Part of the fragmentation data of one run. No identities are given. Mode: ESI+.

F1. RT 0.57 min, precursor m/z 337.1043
# m/z	Abund
337.107	100
314.977	17
307.065	10
289.124	10
188.148	9
322.028	9
167.024	9
196.923	9
293.917	9
153.093	8
169.021	8
142.918	8
230.881	8
335.142	8
246.999	8
320.146	8
331.211	8
235.154	7

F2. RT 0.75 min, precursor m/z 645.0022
# m/z	Abund
356.221	100
559.514	85
388.766	83
334.917	69
361.129	62
422.175	52
512.944	50
552.260	50
387.238	48
520.576	48
523.349	48
579.947	46
522.954	44
550.248	44
388.886	42
453.004	42
642.497	42
488.079	40

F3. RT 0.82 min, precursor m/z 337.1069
# m/z	Abund
337.103	100
231.958	10
197.998	7
251.069	7
151.042	6
263.007	6
257.866	5
271.895	5
80.944	5
299.368	4
83.089	4
299.165	4
185.165	4
261.950	4
297.035	4

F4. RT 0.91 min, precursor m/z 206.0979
# m/z	Abund
188.070	100
146.060	35
144.082	18
132.082	15
189.075	11
159.092	11
118.063	7
143.076	7
160.075	6
133.082	6
147.061	5
170.059	4
178.991	3
190.995	3
115.054	3
187.983	3
116.994	3
181.008	3

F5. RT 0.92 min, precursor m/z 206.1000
# m/z	Abund
188.071	100
146.060	37
189.074	13
159.093	13
118.063	9
144.080	6
132.082	6
170.059	5
142.065	4
188.026	4
143.069	3
148.070	3
130.060	3
131.004	2
160.995	2
187.957	2
124.028	2
200.991	2

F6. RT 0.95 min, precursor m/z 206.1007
# m/z	Abund
188.070	100
146.062	27
144.078	15
159.091	12
189.074	12
170.061	9
118.066	9
206.097	7
143.074	6
115.058	5
190.079	5
133.086	5
84.962	3
141.086	3
145.086	3
160.092	3
142.054	2
132.080	2

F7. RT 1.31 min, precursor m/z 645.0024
# m/z	Abund
300.938	100
467.440	92
500.478	71
482.405	69
482.491	65
446.419	63
281.146	60
431.111	60
528.825	60
399.074	58
458.874	56
424.446	52
641.513	52
350.775	50
300.032	48
396.093	48
413.400	48
451.045	46

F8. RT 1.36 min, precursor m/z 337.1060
# m/z	Abund
337.103	100
225.184	11
218.873	10
240.886	10
313.217	8
265.954	8
261.131	7
312.931	7
335.165	7
244.967	6
335.142	6
230.954	6
266.004	6
201.013	5
191.010	5

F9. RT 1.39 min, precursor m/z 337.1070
# m/z	Abund
337.104	100
169.022	8
168.032	6
84.956	6
300.967	6
330.403	6
329.203	6
311.190	4
163.151	4
172.950	4
185.047	4
253.086	4
302.969	4
330.919	4
331.218	4
180.986	4
186.926	4
167.019	4

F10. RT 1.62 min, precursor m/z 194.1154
# m/z	Abund
194.116	100
135.044	12
174.060	11
170.962	10
166.017	9
132.024	8
89.017	7
169.974	7
97.993	7
182.004	7
131.002	6
149.099	6
136.046	6
140.987	6
169.015	6
172.977	6
101.949	5
134.973	4

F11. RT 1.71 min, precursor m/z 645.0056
# m/z	Abund
491.668	100
493.999	93
645.002	93
372.918	70
462.888	65
327.856	63
423.017	61
427.819	61
450.405	59
518.334	59
229.907	57
301.747	57
622.025	57
310.160	54
410.901	50
458.131	50
149.012	48
359.443	46

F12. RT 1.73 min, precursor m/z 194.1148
# m/z	Abund
194.116	100
125.036	9
172.024	9
172.005	8
140.969	8
188.929	8
147.973	7
164.988	7
135.157	7
154.963	7
179.033	7
148.989	6
125.986	6
170.975	5
189.002	5
134.971	5
167.024	5
177.006	5

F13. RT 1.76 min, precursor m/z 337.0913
# m/z	Abund
258.111	100
238.901	90
143.081	84
250.003	84
206.914	81
214.914	74
280.038	74
312.962	68
331.219	68
162.992	64
313.202	64
313.938	64
130.996	58
278.921	58

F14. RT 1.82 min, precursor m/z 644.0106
# m/z	Abund
644.011	100
641.010	11
457.984	7
602.014	7
584.363	5
226.944	4
370.181	4
622.027	4
406.927	4
497.399	4
538.934	4
428.351	4
601.019	4
184.111	3
524.946	3
551.530	3
583.956	3
196.944	3

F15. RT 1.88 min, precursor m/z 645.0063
# m/z	Abund
645.005	100
444.972	53
459.386	39
268.952	37
311.962	36
401.269	36
570.821	36
511.938	34
513.282	34
602.006	34
604.016	34
407.988	31
547.684	31
255.976	30
387.236	29
490.969	29
527.809	29
549.076	29

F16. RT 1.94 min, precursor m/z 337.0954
# m/z	Abund
243.020	100
331.216	66
183.000	59
85.008	53
214.188	49
303.045	49
204.061	46
312.945	44
211.126	43
319.199	43
300.033	40
158.027	37
313.217	37
203.004	34
279.869	34
332.173	34
258.894	32
311.198	32

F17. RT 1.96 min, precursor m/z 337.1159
# m/z	Abund
263.004	100
259.956	69
248.091	65
162.921	63
100.997	60
223.967	58
221.035	54
327.102	52
193.159	48
243.030	48
252.134	46
227.167	44
292.902	44
130.998	42
168.030	42
104.053	40
123.021	40
190.038	40

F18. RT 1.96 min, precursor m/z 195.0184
# m/z	Abund
135.043	100
169.081	23
182.123	18
136.075	16
169.949	16
177.002	16
167.019	15
84.961	12

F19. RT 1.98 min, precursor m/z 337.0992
# m/z	Abund
86.102	100
331.962	74
233.957	66
292.956	53
254.093	51
271.137	49
330.201	49
250.962	45
282.077	45
228.976	42
278.103	42
335.081	42
135.080	40
203.103	40
257.934	40
331.215	40
109.990	38
176.022	36

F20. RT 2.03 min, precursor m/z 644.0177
# m/z	Abund
644.010	100
517.281	13
641.039	11
513.432	11
559.963	10
557.191	10
501.056	9
440.396	8
596.186	8
402.900	7
531.939	7
415.181	7
526.850	7
555.305	7
410.095	7
530.928	7
562.503	6
371.965	6

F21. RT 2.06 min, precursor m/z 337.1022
# m/z	Abund
337.101	100
131.989	12
298.078	12
253.927	10
149.007	9
199.090	9
125.083	9
155.019	9
171.985	9
303.010	8
250.904	7
313.208	7
291.960	7
312.918	7
329.680	7
207.018	6
316.986	6
276.884	6

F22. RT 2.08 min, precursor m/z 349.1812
# m/z	Abund
349.183	100
303.913	7
333.412	6
226.932	6
257.182	6
197.005	6
329.156	5
316.952	5
203.077	5
201.018	4
230.983	4
281.054	4
347.122	4
206.014	4
306.006	4
323.761	4
227.924	4
201.139	3

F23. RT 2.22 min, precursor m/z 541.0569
# m/z	Abund
271.032	100
156.011	40
272.037	22
158.006	6
470.965	6
187.034	6
383.027	5
538.312	5
270.954	5
459.943	5
496.591	5
480.049	5
409.152	5
457.666	5
403.994	4
357.932	4
293.902	4
408.436	4

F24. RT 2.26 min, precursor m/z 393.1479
# m/z	Abund
375.156	100
311.992	95
289.225	78
322.906	73
240.082	71
333.985	68
164.984	63
240.053	63
335.066	61
337.673	61
173.044	59
329.020	59
386.897	59
117.036	56
216.086	56
265.946	56
331.193	56
351.887	56

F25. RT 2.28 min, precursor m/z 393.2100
# m/z	Abund
393.209	100
149.022	16
86.097	13
300.108	13
388.225	11
254.931	10
349.005	10
194.017	10
331.866	10
187.045	9
283.124	9
234.148	9
246.985	9
360.101	9
185.165	8
256.030	8
270.905	8
310.191	8

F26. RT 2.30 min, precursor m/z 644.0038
# m/z	Abund
644.007	100
641.008	11
431.388	5
244.928	5
549.984	5
362.919	5
498.721	5
80.980	5
115.037	5
437.059	5
556.849	5
227.904	5
602.027	4
445.085	4
483.986	4
516.029	4
211.934	4
446.210	4

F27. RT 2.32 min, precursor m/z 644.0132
# m/z	Abund
644.007	100
353.882	12
638.937	11
561.058	10
401.005	10
333.147	8
334.881	8
353.917	8
544.468	8
537.861	8
641.003	8
432.314	7
451.905	7
456.874	7
555.883	7
571.027	7
341.233	7
218.051	7

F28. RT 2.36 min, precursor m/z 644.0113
# m/z	Abund
644.011	100
341.093	11
217.098	11
523.974	11
605.081	10
575.514	10
322.167	10
350.205	10
545.395	10
370.437	9
397.362	9
342.144	9
418.335	9
570.496	9
468.562	9
454.365	8
540.184	8
591.115	8

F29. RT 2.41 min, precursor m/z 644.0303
# m/z	Abund
640.982	100
402.757	77
441.427	74
642.000	66
234.946	64
458.989	64
509.983	62
641.492	62
476.867	52
588.413	48
444.851	46
517.830	46
259.947	44
250.970	41
334.871	41
549.115	41
602.023	41
454.878	39

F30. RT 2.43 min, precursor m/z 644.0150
# m/z	Abund
644.012	100
602.032	17
567.912	12
402.817	12
384.456	11
224.981	9
336.890	9
410.208	9
450.780	9
417.305	8
295.210	8
384.244	8
434.245	7
349.923	7
337.062	6
503.767	6
545.037	6
600.868	6

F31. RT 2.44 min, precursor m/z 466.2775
# m/z	Abund
466.276	100
415.747	19
312.191	17
86.097	13
416.252	10
171.111	9
130.088	8
449.032	8
145.097	7
334.921	7
320.071	7
199.105	7
311.293	7
457.261	7
147.115	6
268.985	6
404.890	6
312.028	6

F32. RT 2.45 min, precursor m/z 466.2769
# m/z	Abund
466.279	100
415.752	18
86.099	11
219.028	7
457.263	6
154.102	6
171.112	6
448.241	6
127.085	5
416.258	5
360.923	5
147.114	5
238.836	5
183.153	5
349.310	5
387.764	5
419.176	4
255.087	4

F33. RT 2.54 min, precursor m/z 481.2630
# m/z	Abund
481.260	100
232.943	13
427.510	13
443.300	12
403.033	10
331.218	10
445.031	10
221.038	9
443.015	9
289.987	8
429.756	8
477.000	8
211.969	7
312.138	7
325.677	7
337.955	6
393.888	6
273.096	6

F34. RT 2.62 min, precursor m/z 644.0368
# m/z	Abund
336.987	100
602.021	80
405.117	76
589.870	68
582.866	66
594.716	66
376.938	61
623.306	61
110.071	56
387.244	56
504.503	56
547.236	56
473.381	54
558.830	54
209.058	51
311.105	51
381.428	51
484.894	51

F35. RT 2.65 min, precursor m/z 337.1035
# m/z	Abund
337.104	100
275.005	13
319.194	8
290.020	8
263.008	8
292.906	8
149.011	8
221.021	8
234.036	7
272.082	7
132.104	7
315.050	7
286.857	7
245.072	6
311.986	6
294.925	6
335.262	6
120.085	6

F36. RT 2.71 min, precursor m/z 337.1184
# m/z	Abund
205.097	100
331.211	79
187.032	66
175.069	62
237.134	61
278.968	59
189.011	54
332.223	54
214.958	52
285.938	52
95.056	49
112.991	49
308.973	49
263.004	46
266.011	44
181.938	43
312.684	41
291.211	36

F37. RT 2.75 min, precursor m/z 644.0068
# m/z	Abund
409.004	100
506.103	86
391.425	82
521.636	80
510.877	75
513.029	75
480.138	68
206.015	64
361.852	64
203.106	61
189.926	59
316.145	59
422.478	59
521.849	59
599.586	59
169.136	57
220.095	57
260.967	57

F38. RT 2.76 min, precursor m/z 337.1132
# m/z	Abund
281.082	100
120.081	97
218.027	88
278.148	88
330.925	79
132.103	74
200.016	74
214.041	71
323.175	71
328.224	71
293.965	68
180.951	65
323.941	65
280.944	62
316.958	62
259.047	59
265.966	59
234.118	56

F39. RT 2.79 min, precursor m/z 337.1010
# m/z	Abund
337.104	100
263.006	13
112.051	5
218.906	5
279.054	5
177.102	5
176.936	4
214.056	4
249.895	4
185.048	4
199.038	4
141.113	3
225.061	3
323.030	3
190.896	3
288.064	3
168.992	3
277.921	3

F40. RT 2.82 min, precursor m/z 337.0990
# m/z	Abund
337.104	100
331.221	11
129.103	8
151.955	8
154.881	8
166.089	8
120.078	7
151.036	7
270.118	7
296.987	6
118.988	6
131.004	6
218.975	6
333.075	5
250.951	5
147.036	5
187.031	5
275.158	5

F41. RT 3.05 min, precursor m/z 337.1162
# m/z	Abund
268.911	100
304.097	77
97.102	74
235.768	68
294.937	68
122.957	60
233.068	60
223.097	55
272.009	55
324.668	55
231.737	49
240.022	49
268.139	49
163.099	47
320.897	45
198.055	43
283.081	43
287.084	43

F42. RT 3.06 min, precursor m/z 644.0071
# m/z	Abund
446.505	100
544.033	95
339.002	90
622.023	82
439.975	80
376.320	72
449.443	72
484.461	72
487.243	72
513.424	72
309.071	67
397.906	67
610.089	67
293.117	65
347.065	65
456.328	65
560.883	65
602.023	65

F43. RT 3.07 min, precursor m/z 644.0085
# m/z	Abund
644.013	100
353.036	12
292.846	10
641.512	10
343.146	10
400.924	8
502.325	8
549.195	8
399.252	8
641.007	8
366.925	8
374.861	8
395.931	8
345.996	7
433.025	7
209.020	7
388.021	7
483.157	7

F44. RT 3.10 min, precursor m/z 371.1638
# m/z	Abund
371.163	100
360.009	19
333.993	12
331.040	12
258.238	10
309.012	10
124.076	10
229.912	10
296.953	10
358.029	10
369.304	9
249.934	8
317.954	8
214.166	8
266.926	8
312.018	8
227.927	7
189.164	7

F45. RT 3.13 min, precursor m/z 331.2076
# m/z	Abund
331.209	100
329.192	13
149.060	12
205.032	11
180.952	11
149.015	11
222.990	10
313.675	9
309.993	9
116.983	9
327.039	9
261.935	8
166.082	8
187.029	8
244.934	8
282.925	8
211.032	7
249.069	7

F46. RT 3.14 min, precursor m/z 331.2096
# m/z	Abund
331.210	100
329.196	22
193.122	14
149.059	11
253.139	9
261.028	9
287.121	9
223.051	9
308.892	9
190.957	8
127.040	8
327.037	8
166.980	8
255.969	8
203.896	7
312.253	7
87.063	6
237.911	6

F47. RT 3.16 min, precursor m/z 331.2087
# m/z	Abund
331.208	100
329.194	20
149.060	13
232.939	8
151.002	7
227.175	7
315.132	7
257.072	6
105.031	6
174.991	6
328.934	6
213.966	6
184.941	6
129.103	6
254.960	5
270.286	5
275.161	5
283.124	5

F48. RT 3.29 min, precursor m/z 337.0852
# m/z	Abund
239.934	100
331.222	100
321.275	92
311.969	86
293.005	83
284.019	78
172.107	72
182.069	72
201.126	67
206.956	64
248.022	64
283.049	64
313.910	64
204.937	61
250.936	61
288.933	61
201.959	58
220.931	58

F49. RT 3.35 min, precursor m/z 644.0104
# m/z	Abund
644.010	100
129.097	15
378.963	14
254.012	13
503.045	13
482.541	12
528.878	12
428.429	12
240.887	11
413.245	11
481.155	11
551.306	10
385.818	9
463.390	9
516.548	9
549.356	9
370.834	9
542.963	9

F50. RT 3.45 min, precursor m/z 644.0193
# m/z	Abund
644.012	100
641.010	10
393.076	10
601.992	10
316.980	9
453.224	9
413.355	8
262.947	8
466.476	8
614.950	8
323.058	8
519.171	8
538.999	8
457.128	7
554.996	7
590.449	7
456.142	7
615.141	7

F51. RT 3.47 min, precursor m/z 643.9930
# m/z	Abund
425.104	100
537.387	72
536.413	67
564.042	63
337.217	61
325.132	60
403.261	60
453.206	60
622.030	60
549.489	54
567.966	54
258.190	53
303.172	53
516.247	53
594.985	51
486.502	49
310.818	47
412.925	47

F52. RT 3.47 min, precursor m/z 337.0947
# m/z	Abund
202.955	100
301.053	76
331.211	73
312.924	69
159.032	57
277.935	55
311.964	51
160.946	49
84.074	47
155.174	47
272.107	45
288.938	43
169.011	39
234.918	39
245.987	39
294.899	39
266.984	37
317.152	37

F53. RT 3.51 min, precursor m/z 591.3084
# m/z	Abund
343.165	100
591.316	83
437.019	10
438.750	10
570.444	10
517.133	9
589.317	9
169.025	8
191.029	8
421.444	8
344.179	8
470.003	8
281.080	7
543.221	7
137.023	7
377.422	7
423.474	7
492.307	7

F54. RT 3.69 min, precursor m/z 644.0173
# m/z	Abund
644.015	100
642.345	12
581.607	11
342.215	10
494.399	10
464.494	9
303.043	9
601.959	9
372.854	9
418.413	8
430.836	8
482.350	8
136.070	8
547.312	8
482.306	8
524.729	8
565.561	8
571.207	8

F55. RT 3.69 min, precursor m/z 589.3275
# m/z	Abund
343.166	100
344.169	14
211.122	7
587.288	5
465.229	4
464.220	3
345.165	3
164.070	2
180.099	2
269.128	2

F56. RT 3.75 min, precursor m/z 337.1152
# m/z	Abund
129.105	100
312.920	95
152.974	93
151.014	78
157.167	73
163.018	73
308.050	73
307.968	71
286.019	63
311.140	63
185.073	61
235.059	61
247.092	61
268.955	61
331.985	61
233.045	59
313.203	59
231.015	56

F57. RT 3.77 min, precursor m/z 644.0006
# m/z	Abund
644.008	100
286.133	14
339.979	11
274.932	10
418.929	10
125.017	10
455.251	9
496.081	9
582.521	9
622.046	9
642.338	9
193.004	9
494.874	9
386.062	9
413.069	9
415.349	9
514.193	9
548.317	9

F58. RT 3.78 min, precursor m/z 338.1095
# m/z	Abund
338.108	100
296.075	19
249.987	19
273.268	17
309.862	16
202.991	16
225.015	16
332.221	16
280.864	15
311.894	15
312.088	15
294.764	15
313.209	14
187.019	14
303.208	14
212.995	13
276.133	13
202.882	12

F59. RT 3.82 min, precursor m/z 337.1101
# m/z	Abund
331.216	100
312.921	68
325.017	55
255.093	53
264.082	53
265.056	52
324.068	52
263.993	50
268.003	50
291.081	50
109.990	48
276.107	48
250.938	45
195.012	44
261.226	44
309.923	42
189.932	39
280.944	39

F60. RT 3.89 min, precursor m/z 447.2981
# m/z	Abund
447.298	100
359.249	13
387.193	9
337.195	9
375.166	9
388.031	9
320.942	8
442.862	8
322.784	8
404.719	8
225.027	8
275.158	8
383.912	8
404.050	8
409.252	8
89.061	7
179.000	7
317.247	7

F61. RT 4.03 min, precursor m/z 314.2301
# m/z	Abund
314.229	100
149.059	54
85.029	38
312.216	15
219.033	15
255.164	13
150.063	12
171.126	11
249.123	11
174.995	11
288.924	11
268.017	10
81.033	10
144.099	8
311.693	8
292.993	8
261.221	8
263.084	8

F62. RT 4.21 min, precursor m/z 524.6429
# m/z	Abund
133.085	100
89.060	94
177.110	60
144.075	42
124.082	32
146.100	26
341.305	25
80.055	20
90.062	18
102.068	18
166.091	16
339.301	16
155.098	15
107.072	14
113.058	14
308.164	13
455.375	13
134.091	13

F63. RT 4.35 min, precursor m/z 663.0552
# m/z	Abund
177.112	100
89.060	91
133.085	86
199.125	53
146.093	44
102.068	41
221.138	41
87.045	35
124.084	33
80.054	28
166.090	27
190.119	27
232.134	26
210.115	25
155.102	22
243.148	22
168.105	20
254.139	19

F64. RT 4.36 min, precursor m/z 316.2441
# m/z	Abund
316.248	100
149.059	57
150.063	18
144.106	17
85.029	17
257.174	15
290.082	11
195.056	11
301.017	11
105.033	10
255.131	9
247.140	9
215.076	8
232.863	8
259.181	8
139.009	7
229.132	7
102.970	7

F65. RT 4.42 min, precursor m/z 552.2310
# m/z	Abund
529.216	100
413.236	20
511.203	20
89.061	18
530.221	13
431.242	12
133.086	11
552.223	10
493.182	10
465.253	9
144.080	8
197.162	7
155.100	7
414.238	7
512.203	7
449.259	6
274.928	6
87.045	6

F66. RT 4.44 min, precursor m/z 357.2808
# m/z	Abund
357.278	100
195.139	13
81.071	13
201.161	11
161.134	11
187.144	8
105.067	7
135.114	6
269.158	6
175.145	6
235.169	6
337.206	5
289.216	5
321.275	5
355.252	5
159.117	5
122.104	5
133.099	5

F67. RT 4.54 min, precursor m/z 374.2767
# m/z	Abund
355.263	100
356.266	29
374.277	10
239.180	7
245.153	7
254.202	5
213.164	5
337.253	5
145.101	5
159.117	5
199.148	4
185.133	4
357.269	4
227.180	3
273.185	3
171.117	3
133.101	3
247.169	3

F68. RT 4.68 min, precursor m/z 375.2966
# m/z	Abund
357.281	100
355.258	41
358.291	24
131.087	18
356.281	17
149.127	16
81.067	14
189.243	12
339.265	11
195.139	10
209.161	10
175.118	10
273.178	10
179.984	9
189.164	9
245.765	9
285.148	9
309.981	9

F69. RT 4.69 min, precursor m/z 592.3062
# m/z	Abund
180.101	100
303.169	58
301.152	51
343.164	25
468.246	22
344.168	18
302.158	14
466.234	14
181.102	11
592.314	7
469.254	7
124.074	7
304.176	7
467.237	6
164.069	5
589.311	5
444.849	4
122.059	4

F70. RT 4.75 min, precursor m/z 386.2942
# m/z	Abund
358.019	100
109.107	98
83.087	95
135.121	95
111.030	93
303.180	85
343.122	83
305.252	81
366.216	78
325.211	73
381.236	73
235.940	71
322.127	71
326.881	71
165.044	68
326.207	66
345.205	66
81.069	63

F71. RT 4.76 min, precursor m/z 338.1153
# m/z	Abund
223.964	100
313.010	81
215.088	72
302.970	72
220.899	70
301.901	70
124.070	67
139.078	67
229.986	67
187.140	65
189.003	65
206.930	63
224.939	63
136.008	60
282.920	58
227.112	56
103.985	54
254.979	54

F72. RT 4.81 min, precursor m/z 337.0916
# m/z	Abund
219.064	100
303.017	95
95.014	76
149.010	74
289.954	67
245.085	62
299.071	62
316.906	62
167.019	60
210.911	60
313.075	57
151.018	55
229.164	55
237.008	55
330.920	55
270.119	48
276.892	48
226.994	45

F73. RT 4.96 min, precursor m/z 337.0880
# m/z	Abund
335.303	100
331.234	83
155.030	76
182.933	76
271.895	74
223.078	67
157.099	63
165.091	61
315.101	54
249.996	52
335.226	52
174.938	48
180.925	48
241.935	46
244.944	46
262.182	46
179.109	43
273.059	43

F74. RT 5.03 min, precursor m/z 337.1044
# m/z	Abund
337.102	100
331.213	14
243.076	8
180.091	7
212.008	7
169.026	7
271.962	7
272.978	7
326.399	6
257.149	6
301.183	6
148.042	5
319.032	5
222.902	5
308.067	5
126.090	5
250.928	5
260.996	5

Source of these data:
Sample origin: Homo sapiens
Acquired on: impact
Study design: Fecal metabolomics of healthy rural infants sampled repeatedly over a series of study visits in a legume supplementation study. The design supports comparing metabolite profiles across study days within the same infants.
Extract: ethanol-water (9:1)
Method: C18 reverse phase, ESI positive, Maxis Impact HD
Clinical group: healthy
Time: day 6
Material: feces
Title: Malawi Legume Study
